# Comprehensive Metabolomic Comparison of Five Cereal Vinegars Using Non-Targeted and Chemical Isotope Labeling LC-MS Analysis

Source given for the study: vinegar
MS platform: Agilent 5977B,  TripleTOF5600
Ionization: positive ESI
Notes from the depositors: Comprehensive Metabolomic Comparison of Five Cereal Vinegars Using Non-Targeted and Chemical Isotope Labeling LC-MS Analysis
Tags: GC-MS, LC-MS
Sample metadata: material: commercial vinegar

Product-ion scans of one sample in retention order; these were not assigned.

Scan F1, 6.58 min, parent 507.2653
423.2356; 1.00
150.0905; 0.57
453.2425; 0.56
423.2180; 0.50
354.1642; 0.49
304.1227; 0.49
312.1476; 0.36
423.1986; 0.35
507.2676; 0.34
292.1201; 0.32
324.1471; 0.30
345.1053; 0.28
340.1454; 0.28
406.1953; 0.26
180.1095; 0.25
489.2416; 0.25
207.1065; 0.24
166.0810; 0.19
145.0294; 0.18
254.1389; 0.18
212.0920; 0.16
200.1067; 0.16
198.1173; 0.16
372.1876; 0.14
331.1447; 0.14
229.1181; 0.11
137.0805; 0.09
471.2582; 0.08
186.0916; 0.08
406.2143; 0.08
86.0987; 0.07
82.0654; 0.07
157.0155; 0.05

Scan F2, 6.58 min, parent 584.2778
567.2486; 1.00
245.1123; 0.98
246.1197; 0.62
240.0987; 0.47
469.2242; 0.45
441.2415; 0.39
422.2104; 0.36
351.1258; 0.35
227.1022; 0.26
196.0679; 0.23
566.2151; 0.22
70.0670; 0.21
229.1512; 0.21
325.0989; 0.21
117.0632; 0.20
340.1723; 0.17
116.0675; 0.15
241.0987; 0.14
233.1344; 0.14
230.1189; 0.14
407.1906; 0.14
279.1281; 0.12
86.0981; 0.11
214.1042; 0.10
213.0914; 0.10
70.0765; 0.09
244.1322; 0.07
171.0722; 0.06
128.0683; 0.05
424.2122; 0.05
230.1414; 0.04
196.0559; 0.03

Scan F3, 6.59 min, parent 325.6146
70.0668; 1.00
266.0211; 0.62
154.9844; 0.54
84.0447; 0.39
294.0125; 0.37
279.1411; 0.32
267.0310; 0.31
180.9989; 0.26
154.9982; 0.24
91.0592; 0.23
137.9593; 0.22
122.0713; 0.21
202.0800; 0.20
250.0284; 0.15
139.9823; 0.11
84.0836; 0.09
221.0002; 0.07
182.9836; 0.06
148.0044; 0.06
136.0704; 0.06
86.0981; 0.04

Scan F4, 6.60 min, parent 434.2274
161.0583; 1.00
178.0891; 0.76
288.1909; 0.49
347.1295; 0.27
311.0976; 0.25
86.0975; 0.25
229.1471; 0.24
177.0618; 0.19
232.0508; 0.16
70.0679; 0.12
69.0328; 0.09
72.0786; 0.06
229.1551; 0.05

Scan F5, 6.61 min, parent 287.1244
199.1078; 1.00
70.0677; 0.27
269.1175; 0.23
143.0439; 0.22
144.1025; 0.16
195.0945; 0.16
116.0676; 0.10
182.0827; 0.10
227.1054; 0.10
206.0822; 0.10
241.1115; 0.10
86.0998; 0.09
72.0835; 0.09
125.0347; 0.09
111.0533; 0.09
181.1024; 0.08
223.1067; 0.07
174.1057; 0.07
125.1107; 0.05
171.0383; 0.05
185.0556; 0.05
251.0772; 0.05
98.0961; 0.05
211.0764; 0.05
153.0299; 0.05
181.0797; 0.04
168.0812; 0.04
127.0488; 0.04
171.1096; 0.04
195.0041; 0.04
181.0908; 0.04
69.0689; 0.03

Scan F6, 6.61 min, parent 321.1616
70.0680; 1.00
127.0856; 0.62
128.0939; 0.49
71.0701; 0.37
155.0846; 0.32
200.0669; 0.31
263.1188; 0.24
249.0921; 0.23
144.0827; 0.22
321.1657; 0.20
178.0925; 0.19
156.0789; 0.18
128.0029; 0.16
117.0567; 0.14
159.1217; 0.14
77.0400; 0.13
233.0827; 0.11
155.0727; 0.09
264.1362; 0.09
293.1159; 0.06
185.0627; 0.05
171.0972; 0.05
165.0615; 0.05
130.0636; 0.04
128.0628; 0.04

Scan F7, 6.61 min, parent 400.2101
201.1092; 1.00
200.1071; 0.80
105.0716; 0.32
106.0755; 0.16
400.2109; 0.08
158.0917; 0.08
70.0680; 0.05
250.1043; 0.04
220.0910; 0.04
364.1440; 0.04
144.1031; 0.03
244.1003; 0.03

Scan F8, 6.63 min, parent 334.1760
263.1369; 1.00
70.0678; 0.77
141.1021; 0.26
169.0997; 0.19
120.0834; 0.18
334.1789; 0.14
316.1706; 0.06
72.0844; 0.06
217.1277; 0.05
214.0822; 0.04
103.0564; 0.04
158.1193; 0.04
138.0581; 0.04
317.1432; 0.04
166.0876; 0.03

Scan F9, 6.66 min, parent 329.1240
177.0543; 1.00
145.0296; 0.84
117.0330; 0.31
149.0598; 0.18
230.1614; 0.14
89.0407; 0.13
98.9852; 0.11
70.0678; 0.06
184.1172; 0.06
229.1599; 0.05
72.0822; 0.04
283.1340; 0.04
134.0354; 0.04
73.0864; 0.04
329.1243; 0.04
84.0479; 0.03
238.0875; 0.03
118.0892; 0.03

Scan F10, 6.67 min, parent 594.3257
594.3282; 1.00
354.1765; 0.64
241.1551; 0.45
144.1013; 0.30
226.1183; 0.20
208.1079; 0.13
351.2007; 0.12
198.1249; 0.12
257.1230; 0.11
369.2079; 0.10
70.0662; 0.08
240.1058; 0.07
451.2338; 0.06
177.0523; 0.06
462.1891; 0.05
226.1277; 0.05
352.1854; 0.04
577.2913; 0.04
241.1351; 0.03
326.1874; 0.03
182.0807; 0.03
181.0956; 0.03
576.2186; 0.03
243.1374; 0.03
396.1217; 0.02
351.1824; 0.02
153.1019; 0.02
336.1427; 0.02

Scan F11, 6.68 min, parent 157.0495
142.0250; 1.00
157.0480; 0.80
68.0248; 0.23
96.0208; 0.14
95.0131; 0.11
67.0163; 0.08
85.0263; 0.08
113.0256; 0.07
55.0216; 0.06
141.0153; 0.06
114.0277; 0.05
129.0701; 0.04
65.0377; 0.04

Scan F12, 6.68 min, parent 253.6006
70.0679; 1.00
207.0929; 0.97
139.9998; 0.69
124.0049; 0.50
223.0306; 0.48
121.9935; 0.41
206.0856; 0.36
185.0253; 0.36
209.1281; 0.35
84.0425; 0.29
231.0811; 0.24
168.0035; 0.24
56.9671; 0.24
149.9904; 0.18
193.0560; 0.15
96.0151; 0.14
56.0552; 0.14
86.1001; 0.14
103.0506; 0.14
148.9080; 0.13
147.9039; 0.13
238.0950; 0.12
220.0717; 0.12
219.0491; 0.12
219.0373; 0.12
217.0901; 0.12
67.9806; 0.11
97.9898; 0.11
84.9633; 0.10
135.0434; 0.09
65.9657; 0.09
179.0466; 0.07
167.0427; 0.07
73.0662; 0.07
140.9843; 0.06
206.0753; 0.06

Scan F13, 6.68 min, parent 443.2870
443.2831; 1.00
183.1490; 0.77
330.2003; 0.66
211.1419; 0.61
70.0673; 0.37
324.2234; 0.26
86.0980; 0.14
330.2200; 0.13
233.1498; 0.13
312.1887; 0.11
425.2780; 0.09
228.1322; 0.08
231.1133; 0.05
425.1660; 0.04
329.1995; 0.04
98.0625; 0.03
240.1037; 0.03
219.0429; 0.03
215.1380; 0.03
201.1282; 0.03
425.2576; 0.03
184.0600; 0.03
177.0571; 0.03
169.0727; 0.03

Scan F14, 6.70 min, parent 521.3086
521.3149; 1.00
226.1169; 0.97
197.1283; 0.96
296.1889; 0.63
169.1305; 0.50
265.0938; 0.40
278.1975; 0.29
503.1941; 0.24
70.0695; 0.23
485.2335; 0.19
136.0760; 0.19
120.0574; 0.18
503.2726; 0.14
493.2668; 0.14
477.1583; 0.14
449.2544; 0.14
247.0714; 0.13
241.9891; 0.13
70.0614; 0.13
422.2550; 0.13
203.0833; 0.12
177.0562; 0.11
257.0600; 0.10
245.1170; 0.10
503.2195; 0.10
296.2074; 0.09
385.1324; 0.08
119.0444; 0.07
267.0286; 0.07
231.1111; 0.07
178.0585; 0.06
141.1435; 0.05
119.0513; 0.05
457.0804; 0.05
72.0852; 0.04
257.1918; 0.03

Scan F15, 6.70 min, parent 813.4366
244.1284; 1.00
468.2494; 0.62
227.1105; 0.09
147.0784; 0.06
721.3126; 0.06
226.1202; 0.06
583.3033; 0.05
187.1043; 0.05
215.1099; 0.05
70.0676; 0.04
344.0991; 0.04
469.2349; 0.04
469.2563; 0.04
245.1364; 0.04

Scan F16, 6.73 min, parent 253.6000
70.0671; 1.00
235.0756; 0.87
208.0934; 0.74
206.0829; 0.74
185.0231; 0.70
140.0043; 0.67
121.9911; 0.63
84.0439; 0.60
207.0857; 0.45
179.0523; 0.38
67.9817; 0.35
149.9863; 0.35
207.0453; 0.25
91.0570; 0.24
139.9955; 0.24
104.9966; 0.23
163.1271; 0.22
56.9669; 0.17
96.0089; 0.17
96.0168; 0.17
209.1146; 0.16
150.9817; 0.14
124.0046; 0.13
65.9668; 0.09
238.0765; 0.09
231.0822; 0.09
231.0950; 0.09
105.9975; 0.06

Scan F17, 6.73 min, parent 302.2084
86.0981; 1.00
157.1362; 0.51
189.1227; 0.41
284.0914; 0.30
185.1272; 0.29
143.1173; 0.19
72.0836; 0.19
238.0803; 0.18
153.0732; 0.17
167.0683; 0.14
256.1006; 0.13
118.0855; 0.12
143.0724; 0.10
158.0931; 0.09
183.1087; 0.09
242.9462; 0.06
84.0476; 0.06
56.9665; 0.05
121.0638; 0.04
242.9693; 0.04
98.9751; 0.04
91.0518; 0.04
137.0624; 0.03
55.0554; 0.03

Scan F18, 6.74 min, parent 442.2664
228.1375; 1.00
169.0769; 0.56
215.1384; 0.49
171.1162; 0.44
70.0691; 0.41
424.2295; 0.36
327.2069; 0.34
424.1321; 0.31
192.0780; 0.26
72.0831; 0.25
352.1459; 0.25
299.2036; 0.25
442.2690; 0.23
272.1532; 0.22
55.0559; 0.19
116.0696; 0.19
143.1212; 0.16
218.1175; 0.13
211.0968; 0.13
211.1399; 0.13
86.0982; 0.10
194.0779; 0.09
183.1503; 0.09
152.0840; 0.08
84.0461; 0.08
129.1045; 0.07
286.1759; 0.07
274.1297; 0.07
201.0491; 0.06
183.1239; 0.06
322.1374; 0.04
273.1107; 0.04

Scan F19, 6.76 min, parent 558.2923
231.1139; 1.00
158.0967; 0.47
214.0863; 0.30
188.0707; 0.18
168.0806; 0.11
143.0723; 0.05
130.0634; 0.04
154.0648; 0.04
146.0600; 0.03

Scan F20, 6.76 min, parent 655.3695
244.1297; 1.00
328.2227; 0.82
328.1875; 0.69
229.1562; 0.69
118.0860; 0.35
130.0534; 0.31
72.0825; 0.30
183.1109; 0.28
479.1724; 0.23
203.1075; 0.20
169.1334; 0.19
228.1283; 0.18
284.2015; 0.18
299.1771; 0.16
188.0688; 0.16
197.1262; 0.15
86.0955; 0.14
509.2690; 0.14
372.1789; 0.13
431.2126; 0.13
425.1618; 0.13
332.1491; 0.13
412.2470; 0.12
328.1392; 0.11
540.1984; 0.11
204.0882; 0.09
341.2166; 0.08
324.1772; 0.08
314.1363; 0.08
638.3074; 0.08
155.1036; 0.08
147.0727; 0.07
242.1550; 0.07
452.2346; 0.07
147.0815; 0.07
101.0660; 0.06

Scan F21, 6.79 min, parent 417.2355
86.0994; 1.00
143.1185; 0.69
381.1108; 0.51
247.1293; 0.50
72.0850; 0.43
284.1928; 0.41
130.0670; 0.38
69.0742; 0.33
158.0954; 0.23
179.1400; 0.22
162.0700; 0.19
285.0277; 0.19
150.0486; 0.18
147.0780; 0.18
247.1192; 0.18
241.0824; 0.17
113.0768; 0.16
194.9914; 0.16
70.0692; 0.16
327.0970; 0.13
142.0513; 0.13
242.1277; 0.12
224.1553; 0.11
84.0469; 0.10
173.1051; 0.10
141.0649; 0.09
399.1713; 0.07
159.0136; 0.07
118.0853; 0.06
205.0703; 0.05
171.1084; 0.05
171.1194; 0.05
168.0760; 0.05

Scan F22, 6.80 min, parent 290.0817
244.0929; 1.00
114.9927; 0.35
244.1383; 0.29
133.0152; 0.19
121.0674; 0.18
145.0951; 0.15
115.9970; 0.13
114.9994; 0.09
86.0990; 0.08
142.9827; 0.07
77.0364; 0.07
230.0795; 0.06
176.0111; 0.05
70.0677; 0.05
79.0555; 0.04

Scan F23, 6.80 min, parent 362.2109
185.1664; 1.00
86.0982; 0.87
72.0836; 0.43
213.1597; 0.23
263.1462; 0.16
150.0583; 0.10
69.0730; 0.06
362.2162; 0.05
133.0333; 0.04
270.1200; 0.04
55.0564; 0.04
344.1530; 0.03

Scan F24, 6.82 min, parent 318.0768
137.0600; 1.00
226.0649; 0.76
158.0035; 0.59
142.9780; 0.57
72.9382; 0.50
176.0118; 0.49
86.0978; 0.45
211.0073; 0.42
55.9376; 0.39
89.9397; 0.31
205.1161; 0.25
124.9679; 0.25
204.0074; 0.24
262.0779; 0.23
179.0682; 0.22
186.0018; 0.22
71.9323; 0.18
173.1310; 0.18
167.0170; 0.16
105.9399; 0.16
110.9534; 0.15
74.9521; 0.14
101.9405; 0.14
119.9486; 0.14
72.0794; 0.13
156.9912; 0.13
194.0220; 0.12
118.0914; 0.12
159.1122; 0.12
128.9643; 0.10
229.0959; 0.10
146.0051; 0.10
176.0211; 0.10
139.9914; 0.09
115.9549; 0.09
100.9330; 0.09

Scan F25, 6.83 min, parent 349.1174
153.0213; 1.00
217.0356; 0.78
257.1060; 0.55
171.0307; 0.53
331.1316; 0.49
303.1103; 0.48
143.0374; 0.44
180.0802; 0.36
56.9665; 0.29
133.0077; 0.27
84.9592; 0.27
229.1150; 0.23
254.0812; 0.22
125.0284; 0.22
239.0925; 0.17
243.1344; 0.16
175.0581; 0.16
271.1162; 0.16
184.1089; 0.16
70.0681; 0.15
114.9955; 0.14
208.0798; 0.14
156.0847; 0.13
91.0557; 0.13
275.1046; 0.12
275.1276; 0.12
182.0895; 0.09
236.0732; 0.09
215.0770; 0.09
211.0887; 0.08
321.1214; 0.08
199.0352; 0.08
194.0948; 0.08
285.1242; 0.08
123.0127; 0.08
142.0686; 0.08

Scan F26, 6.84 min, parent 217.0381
84.9600; 1.00
153.0200; 0.49
56.9679; 0.45
111.0414; 0.20
144.0777; 0.19
71.9502; 0.19
123.0056; 0.18
143.0335; 0.11
78.9832; 0.11
72.9402; 0.11
155.0667; 0.08
66.9872; 0.08
128.0588; 0.07
83.0490; 0.06
66.9833; 0.05
55.9623; 0.05
161.0573; 0.04

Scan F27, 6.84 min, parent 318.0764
226.0676; 1.00
158.0028; 0.92
176.0126; 0.91
211.0033; 0.64
137.0591; 0.59
142.9787; 0.55
89.9418; 0.42
55.9371; 0.41
86.0983; 0.38
124.9700; 0.32
72.9379; 0.32
127.9937; 0.29
71.9320; 0.27
254.0673; 0.22
179.0714; 0.20
173.1310; 0.20
105.9343; 0.20
167.0126; 0.19
140.9980; 0.19
204.0027; 0.18
112.9705; 0.18
128.9628; 0.18
226.0495; 0.17
118.0842; 0.16
139.9932; 0.15
185.9914; 0.13
272.0726; 0.13
171.9832; 0.13
119.9523; 0.13
262.0911; 0.12
255.1292; 0.11
255.1422; 0.11
182.0333; 0.11
56.9431; 0.11
156.9953; 0.10
201.1149; 0.10

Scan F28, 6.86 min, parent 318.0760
158.0027; 1.00
226.0656; 0.90
142.9801; 0.62
176.0138; 0.62
55.9377; 0.61
89.9406; 0.56
211.0061; 0.44
72.9389; 0.35
124.9703; 0.32
137.0588; 0.32
262.0908; 0.27
127.9921; 0.23
179.0720; 0.21
119.9504; 0.19
139.9916; 0.18
128.9648; 0.18
204.0108; 0.15
115.9555; 0.15
167.0109; 0.13
71.9312; 0.13
144.1065; 0.13
74.9564; 0.13
171.9844; 0.12
100.9325; 0.11
87.9599; 0.11
112.9681; 0.11
173.1219; 0.11
300.1255; 0.11
146.9378; 0.10
143.9516; 0.10
156.9978; 0.10
56.9459; 0.09
185.9941; 0.09
254.0554; 0.09
122.0388; 0.09
205.1179; 0.08

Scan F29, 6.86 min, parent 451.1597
245.0831; 1.00
273.0777; 0.83
159.0090; 0.80
319.0758; 0.73
227.0670; 0.46
338.0917; 0.35
354.1631; 0.29
212.0023; 0.25
237.1229; 0.21
213.0227; 0.20
157.9985; 0.19
210.9997; 0.18
157.0932; 0.17
433.2312; 0.16
263.0886; 0.15
128.9973; 0.14
177.0283; 0.13
176.0139; 0.13
270.0701; 0.13
226.0725; 0.11
201.0454; 0.11
169.0004; 0.10
291.0973; 0.10
257.0858; 0.09
143.9864; 0.09
235.0684; 0.09
126.9467; 0.09
213.0143; 0.08
70.0670; 0.08
415.2538; 0.08
55.9392; 0.07
143.0186; 0.07
141.0005; 0.07
262.0892; 0.06
255.0635; 0.06
255.0770; 0.06

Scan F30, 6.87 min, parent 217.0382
84.9588; 1.00
144.0711; 0.40
153.0224; 0.39
56.9657; 0.38
71.9506; 0.21
171.0268; 0.18
170.0919; 0.18
72.9394; 0.17
159.0836; 0.17
79.0567; 0.09
155.0722; 0.08
154.0668; 0.08
56.9736; 0.08
103.0508; 0.07
71.0521; 0.06
108.9942; 0.04
109.0325; 0.04

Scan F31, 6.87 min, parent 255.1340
181.1332; 1.00
130.0857; 0.92
84.0829; 0.90
70.0671; 0.72
209.1262; 0.21
255.1306; 0.16
160.0763; 0.15
99.9473; 0.14
55.0585; 0.12
125.0676; 0.12
56.0531; 0.10
212.0824; 0.08
67.0582; 0.08
69.0722; 0.08
177.1061; 0.07
153.0662; 0.06
237.1018; 0.06
227.1360; 0.06
209.0985; 0.05
68.0542; 0.05
56.0163; 0.05
196.1035; 0.05
83.0526; 0.05
153.1433; 0.05
136.1010; 0.04
124.1112; 0.04
121.0757; 0.04
207.0943; 0.04
115.0539; 0.04
180.0936; 0.04
167.0634; 0.04
93.0716; 0.04
158.0839; 0.03
142.0682; 0.03
79.0533; 0.03
139.0865; 0.03

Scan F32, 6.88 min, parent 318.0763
226.0679; 1.00
176.0134; 0.95
158.0033; 0.87
55.9383; 0.75
211.0044; 0.65
142.9786; 0.62
72.9397; 0.57
89.9408; 0.52
262.0827; 0.48
127.9936; 0.33
226.0565; 0.32
167.0101; 0.32
124.9678; 0.31
137.0602; 0.29
139.9914; 0.29
71.9322; 0.29
146.0024; 0.25
128.9615; 0.20
144.1017; 0.19
74.9554; 0.17
119.9491; 0.17
110.9512; 0.17
156.9922; 0.16
56.9448; 0.16
143.9492; 0.16
112.9699; 0.15
86.1006; 0.14
126.9461; 0.14
96.0450; 0.14
102.9487; 0.13
171.9830; 0.13
209.1268; 0.13
179.0701; 0.13
204.0073; 0.13
101.9408; 0.13
185.9994; 0.12

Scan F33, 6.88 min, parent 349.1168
153.0224; 1.00
257.1033; 0.67
217.0348; 0.65
303.1043; 0.42
331.1200; 0.40
143.0363; 0.38
171.0363; 0.37
84.9611; 0.29
133.0048; 0.25
56.9677; 0.23
180.0799; 0.21
208.0742; 0.20
167.0691; 0.18
125.0281; 0.18
114.9981; 0.17
285.1028; 0.16
349.1169; 0.15
286.1086; 0.14
229.0948; 0.12
289.1280; 0.11
154.0719; 0.10
261.1255; 0.09
236.0666; 0.08
275.1068; 0.08
169.0684; 0.08
144.0855; 0.08
321.1138; 0.08
189.0425; 0.08
212.1132; 0.08
175.0526; 0.08
184.1082; 0.07
254.0797; 0.07
168.0759; 0.07
230.1132; 0.07
229.1057; 0.07
110.9749; 0.07

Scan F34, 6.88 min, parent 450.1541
226.0666; 1.00
262.0849; 0.90
213.0179; 0.85
290.0831; 0.83
272.0679; 0.65
176.0132; 0.64
158.0030; 0.51
432.1823; 0.41
211.0050; 0.36
254.0578; 0.35
318.0688; 0.27
183.0120; 0.25
126.9484; 0.24
156.9946; 0.21
156.9599; 0.18
450.1571; 0.17
142.9811; 0.17
171.9804; 0.16
259.0283; 0.16
256.0824; 0.14
337.1169; 0.13
127.9931; 0.13
239.1111; 0.12
256.0686; 0.12
185.9959; 0.11
274.0905; 0.11
55.9364; 0.10
204.0094; 0.09
100.9345; 0.09
155.9862; 0.08
302.0811; 0.07
297.1460; 0.07
154.9562; 0.06
70.0646; 0.06
89.9371; 0.06
128.9677; 0.06

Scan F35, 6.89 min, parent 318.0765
226.0638; 1.00
158.0022; 0.79
176.0140; 0.57
142.9814; 0.45
89.9409; 0.45
55.9389; 0.43
72.9389; 0.37
211.0002; 0.35
124.9693; 0.31
211.0118; 0.26
209.1281; 0.26
127.9927; 0.26
71.9314; 0.24
139.9929; 0.23
254.0509; 0.20
110.9544; 0.18
255.1247; 0.17
185.9967; 0.16
156.9913; 0.14
262.0855; 0.14
128.9603; 0.13
216.0621; 0.12
74.9557; 0.12
208.0843; 0.11
119.9511; 0.11
137.0576; 0.11
204.0055; 0.11
146.9361; 0.10
290.0878; 0.10
141.0002; 0.10
86.1003; 0.10
171.9833; 0.09
272.0642; 0.09
70.9599; 0.09
73.9444; 0.08
141.0681; 0.08

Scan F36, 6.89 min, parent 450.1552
213.0207; 1.00
262.0856; 0.99
226.0622; 0.91
290.0823; 0.83
211.0034; 0.58
272.0615; 0.44
183.0125; 0.37
176.0115; 0.37
157.9994; 0.29
256.0793; 0.23
254.0534; 0.22
126.9466; 0.21
318.0848; 0.21
259.0328; 0.20
156.9925; 0.18
156.9579; 0.15
259.0172; 0.15
124.9685; 0.14
337.1081; 0.13
204.0098; 0.13
136.0766; 0.12
127.9904; 0.11
142.9796; 0.11
231.0297; 0.09
86.0949; 0.09
144.9588; 0.08
318.0634; 0.08
317.9772; 0.08
185.9883; 0.08
128.9634; 0.08
55.9404; 0.08
256.0647; 0.07
143.9489; 0.07
72.9427; 0.07
194.0220; 0.07
184.0213; 0.06

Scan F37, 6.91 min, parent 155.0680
72.9409; 1.00
81.0704; 0.42
51.9441; 0.30
130.9997; 0.21
113.9650; 0.20
67.9365; 0.17
67.0572; 0.15
95.0844; 0.14
65.0446; 0.11
79.0598; 0.08
67.9400; 0.08
72.0889; 0.04
55.9407; 0.03

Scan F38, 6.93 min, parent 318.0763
226.0667; 1.00
158.0004; 0.74
142.9794; 0.72
176.0145; 0.66
211.0020; 0.65
89.9417; 0.60
55.9374; 0.50
262.0825; 0.46
72.9401; 0.43
124.9677; 0.40
127.9943; 0.36
71.9308; 0.26
102.9474; 0.26
185.9932; 0.25
137.0607; 0.24
128.9631; 0.21
105.9333; 0.21
56.9460; 0.20
156.9952; 0.19
255.1393; 0.18
74.9534; 0.16
140.9987; 0.16
183.0113; 0.16
171.9806; 0.16
196.0569; 0.14
184.0772; 0.14
101.9375; 0.14
126.9456; 0.13
167.9953; 0.13
110.9524; 0.12
204.0071; 0.12
119.9511; 0.12
272.0681; 0.11
112.9688; 0.11
103.0556; 0.10
146.0595; 0.10

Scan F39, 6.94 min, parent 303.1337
285.1232; 1.00
303.1378; 0.65
144.0801; 0.42
168.0790; 0.41
184.0733; 0.39
156.0795; 0.37
167.0710; 0.34
180.0798; 0.21
128.0628; 0.20
130.0622; 0.20
129.0695; 0.20
154.0665; 0.20
153.0209; 0.16
210.0922; 0.15
182.0949; 0.14
192.0815; 0.13
143.0701; 0.12
198.0857; 0.12
186.0925; 0.12
72.0829; 0.12
239.1145; 0.11
238.0914; 0.11
155.0729; 0.11
170.0617; 0.10
256.1053; 0.10
267.1049; 0.10
196.0809; 0.09
256.0875; 0.08
238.0739; 0.08
144.1015; 0.08
220.0695; 0.07
56.9658; 0.07
182.0509; 0.06
197.1061; 0.06
172.0735; 0.06
166.0618; 0.06

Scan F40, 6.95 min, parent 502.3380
213.1596; 1.00
185.1653; 0.99
330.2434; 0.67
144.0793; 0.46
86.0974; 0.42
173.1049; 0.35
231.1760; 0.24
177.0529; 0.16
72.0837; 0.16
173.1296; 0.15
214.1135; 0.12
70.0701; 0.12
186.1519; 0.11
145.0824; 0.09
174.1061; 0.09
484.2234; 0.07
171.0925; 0.07
197.1310; 0.07
226.1287; 0.07
370.1090; 0.06
203.1034; 0.06
198.0494; 0.06
198.1342; 0.06
329.2227; 0.06
136.0800; 0.06
256.0751; 0.05
247.1287; 0.05
243.1332; 0.05
230.1649; 0.05
121.0646; 0.05
201.1185; 0.05
201.1082; 0.05
192.1051; 0.05
256.1689; 0.04
82.0661; 0.03
